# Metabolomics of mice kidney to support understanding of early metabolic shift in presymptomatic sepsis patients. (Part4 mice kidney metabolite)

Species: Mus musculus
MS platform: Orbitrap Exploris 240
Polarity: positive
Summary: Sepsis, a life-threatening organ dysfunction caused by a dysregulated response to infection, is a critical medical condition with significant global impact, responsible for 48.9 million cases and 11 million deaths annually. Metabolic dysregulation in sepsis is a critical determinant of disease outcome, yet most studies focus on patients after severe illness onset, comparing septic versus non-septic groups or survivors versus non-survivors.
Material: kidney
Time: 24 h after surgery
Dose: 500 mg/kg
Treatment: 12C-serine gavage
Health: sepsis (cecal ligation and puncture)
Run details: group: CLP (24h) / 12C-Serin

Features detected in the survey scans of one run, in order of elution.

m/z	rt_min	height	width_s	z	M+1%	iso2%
754.158	6.93	2.9e5	9	-	-	-
225.110	6.94	1.6e6	3	-	-	-
276.181	6.94	1.1e6	3	-	-	-
343.165	6.94	8.9e5	3	-	-	-
684.639	6.94	7.5e5	3	2	102	-
740.412	6.94	7.1e5	3	3	119	-
702.396	6.94	6.4e5	3	2	83	-
167.107	6.94	6.3e5	3	-	-	-
747.607	6.94	5.3e5	3	-	-	-
747.809	6.94	5.2e5	3	-	-	-
748.009	6.94	5.0e5	3	-	-	-
498.804	6.94	4.9e5	4	2	42	-
934.513	6.94	4.7e5	4	-	-	-
360.213	6.94	4.7e5	4	-	-	-
702.587	6.94	3.7e5	3	-	-	-
934.257	6.94	3.5e5	3	-	-	-
819.831	6.94	2.8e5	4	-	-	-
821.976	6.94	2.6e5	3	-	-	-
759.424	6.94	2.5e5	4	-	-	-
435.260	6.96	1.4e6	3	1	29	-
734.911	6.96	6.5e5	4	2	58	-
735.159	6.96	6.1e5	3	-	-	-
702.646	6.96	5.7e5	3	-	-	-
539.645	6.96	5.6e5	3	3	118	-
379.249	6.96	5.5e5	3	-	-	-
819.427	6.96	5.0e5	3	-	-	-
673.850	6.96	4.9e5	3	-	-	-
808.965	6.96	4.6e5	3	-	-	-
394.234	6.96	4.5e5	3	-	-	-
227.175	6.96	4.4e5	3	-	-	-
829.897	6.96	3.8e5	3	2	97	-
451.255	6.97	9.5e5	3	-	-	-
545.817	6.97	7.2e5	3	2	63	-
208.097	6.97	6.4e5	3	-	-	-
473.238	6.97	5.8e5	3	-	-	-
380.218	6.97	5.6e5	3	-	-	-
933.348	6.97	5.5e5	2	-	-	-
794.376	6.97	5.2e5	3	2	87	-
547.087	6.97	4.6e5	3	-	-	-
729.450	6.97	4.5e5	3	-	-	-
626.597	6.97	4.3e5	3	-	-	-
590.316	6.97	3.6e5	3	-	-	-
626.847	6.97	2.8e5	3	-	-	-
437.274	6.98	2.2e6	3	1	24	-
459.222	6.98	1.6e6	3	-	-	-
437.240	6.98	1.5e6	3	-	-	-
719.426	6.98	1.0e6	3	2	81	-
226.144	6.98	9.2e5	3	-	-	-
346.234	6.98	5.7e5	6	-	-	-
869.476	6.98	4.9e5	3	-	-	-
408.250	6.98	4.5e5	7	-	-	-
933.466	6.98	4.5e5	3	-	-	-
933.586	6.98	4.4e5	3	-	-	-
366.203	6.98	4.2e5	5	-	-	-
933.522	6.98	4.0e5	4	-	-	-
933.228	6.98	2.9e5	3	-	-	-
311.142	6.99	7.5e5	3	-	-	-
569.378	6.99	5.6e5	3	-	-	-
366.237	7.00	2.2e6	3	1	22	-
763.250	7.00	2.0e6	3	-	-	-
826.852	7.00	2.0e6	3	-	-	-
826.770	7.00	1.9e6	3	-	-	-
763.402	7.00	1.9e6	3	-	-	-
763.172	7.00	1.8e6	3	-	-	-
763.479	7.00	1.8e6	3	-	-	-
826.687	7.00	1.6e6	3	3	134	-
174.112	7.00	1.4e6	3	-	-	-
902.020	7.00	1.4e6	3	-	-	-
827.102	7.00	1.3e6	3	-	-	-
763.557	7.00	1.3e6	3	-	-	-
196.094	7.00	1.3e6	3	-	-	-
902.111	7.00	1.3e6	3	-	-	-
76.039	7.00	1.2e6	3	-	-	-
141.091	7.00	1.2e6	3	-	-	-
708.802	7.00	1.1e6	3	-	-	-
901.928	7.00	1.1e6	3	-	-	-
901.839	7.00	1.1e6	3	-	-	-
113.096	7.00	1.1e6	3	-	-	-
320.207	7.00	1.0e6	3	-	-	-
827.184	7.00	9.7e5	3	-	-	-
763.633	7.00	8.4e5	3	-	-	-
826.604	7.00	8.2e5	3	3	205	-
709.017	7.00	7.2e5	3	-	-	-
708.946	7.00	7.2e5	3	-	-	-
213.160	7.00	7.1e5	4	-	-	-
901.748	7.00	7.1e5	3	-	-	-
708.873	7.00	7.0e5	3	-	-	-
763.712	7.00	6.8e5	3	-	-	-
902.201	7.00	6.4e5	3	-	-	-
708.732	7.00	5.5e5	3	-	-	-
519.600	7.00	5.5e5	3	3	92	-
902.292	7.00	5.0e5	3	-	-	-
763.019	7.00	4.7e5	2	-	-	-
708.662	7.00	4.2e5	3	2	89	-
765.019	7.00	3.7e5	3	-	-	-
99.080	7.00	2.5e5	3	-	-	-
352.166	7.01	1.1e6	3	-	-	-
113.060	7.01	8.4e5	3	-	-	-
423.275	7.01	7.0e5	3	-	-	-
760.622	7.01	6.9e5	3	-	-	-
